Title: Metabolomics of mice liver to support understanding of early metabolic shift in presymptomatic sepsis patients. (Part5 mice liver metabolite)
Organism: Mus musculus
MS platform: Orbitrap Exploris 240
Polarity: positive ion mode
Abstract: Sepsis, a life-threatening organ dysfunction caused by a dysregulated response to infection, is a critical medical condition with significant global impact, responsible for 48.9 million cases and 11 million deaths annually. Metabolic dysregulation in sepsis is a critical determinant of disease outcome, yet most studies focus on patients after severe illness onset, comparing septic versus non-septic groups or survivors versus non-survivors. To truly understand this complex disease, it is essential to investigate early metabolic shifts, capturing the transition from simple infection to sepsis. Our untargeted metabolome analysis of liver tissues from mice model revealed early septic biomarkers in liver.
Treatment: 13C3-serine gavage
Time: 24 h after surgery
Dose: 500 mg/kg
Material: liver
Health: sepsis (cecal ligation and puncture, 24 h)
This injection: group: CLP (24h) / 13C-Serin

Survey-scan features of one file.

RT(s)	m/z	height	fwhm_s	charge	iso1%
330	332.170	2.0e5	2	-	-
330	393.225	1.6e5	3	-	-
330	584.333	1.5e5	3	-	-
330	155.081	1.3e5	3	-	-
330	161.092	1.3e5	2	-	-
331	267.098	7.6e5	3	-	-
331	252.159	7.1e5	5	1	14
331	667.334	6.0e5	3	2	57
331	288.192	4.9e5	3	-	-
331	219.134	4.6e5	3	-	-
331	274.140	3.8e5	3	-	-
331	432.224	3.0e5	3	-	-
331	133.061	2.6e5	3	-	-
331	310.140	2.2e5	4	-	-
331	433.751	2.2e5	3	-	-
331	554.782	2.1e5	3	2	73
331	362.192	1.6e5	3	-	-
331	439.241	1.5e5	3	-	-
331	296.122	1.4e5	3	-	-
331	279.137	1.4e5	4	-	-
331	157.110	1.0e6	3	1	8
331	274.061	9.7e5	3	1	10
331	574.313	6.0e5	3	-	-
331	215.139	5.6e5	25	1	11
331	401.185	5.1e5	3	-	-
331	156.104	4.8e5	3	-	-
331	137.087	4.5e5	3	-	-
331	573.306	3.9e5	3	-	-
331	126.118	3.8e5	3	-	-
331	231.134	3.6e5	3	-	-
331	303.166	3.6e5	3	-	-
331	484.756	3.0e5	3	-	-
331	138.093	2.5e5	3	-	-
331	664.172	2.5e5	3	-	-
331	175.134	2.4e5	3	-	-
331	459.256	2.4e5	3	-	-
331	325.148	2.1e5	3	-	-
331	542.845	1.9e5	3	2	61
331	109.092	1.8e5	3	-	-
331	543.798	1.8e5	3	-	-
331	387.271	1.7e5	3	-	-
331	214.119	1.2e5	3	-	-
331	195.112	1.2e5	3	-	-
332	104.053	8.0e5	3	-	-
332	276.155	6.2e5	3	-	-
332	265.079	5.5e5	3	-	-
332	529.832	4.5e5	3	2	53
332	187.108	3.8e5	3	-	-
332	298.138	3.6e5	3	-	-
332	502.262	3.4e5	3	-	-
332	570.372	2.1e5	3	-	-
332	380.584	1.6e5	3	-	-
333	360.214	8.8e5	3	2	46
333	80.049	6.1e5	18	-	-
333	280.669	3.7e5	3	-	-
333	302.160	2.9e5	3	-	-
333	606.328	2.7e5	3	2	46
333	567.877	1.9e5	3	2	59
333	385.208	1.7e5	4	-	-
333	340.150	1.4e5	3	-	-
333	507.263	1.4e5	2	-	-
333	348.177	1.3e5	4	-	-
333	307.708	1.2e6	3	2	27
333	233.150	1.2e6	3	1	14
333	334.186	8.2e5	3	-	-
333	251.106	7.0e5	3	-	-
333	710.850	4.4e5	3	2	70
333	171.113	4.0e5	3	-	-
333	130.086	3.1e5	4	-	-
333	209.102	2.5e5	4	-	-
333	669.393	2.2e5	3	2	70
333	389.252	2.2e5	3	-	-
333	446.598	2.0e5	3	3	69
333	134.081	1.9e5	3	-	-
333	268.127	1.6e5	3	-	-
334	188.068	1.3e6	3	-	-
334	373.281	1.2e6	3	1	19
334	149.060	1.0e6	3	-	-
334	266.011	7.2e5	3	-	-
334	131.049	5.6e5	3	-	-
334	385.084	4.0e5	2	-	-
334	421.256	3.6e5	3	-	-
334	487.257	2.9e5	3	2	50
334	103.054	2.5e5	3	-	-
334	331.234	2.5e5	3	-	-
334	352.214	2.4e5	3	-	-
334	413.124	2.4e5	3	-	-
334	246.145	2.1e5	5	-	-
334	317.182	1.8e5	3	-	-
334	542.275	1.7e5	3	2	58
334	120.086	1.6e5	3	-	-
334	107.049	1.5e5	2	-	-
335	347.193	1.4e6	3	-	-
335	369.175	6.8e5	3	1	15
335	485.308	6.3e5	3	1	22
335	349.154	5.2e5	3	-	-
335	375.224	2.8e5	3	-	-
335	208.133	2.1e5	6	-	-
335	437.214	2.1e5	3	2	51
335	247.111	2.0e5	10	-	-
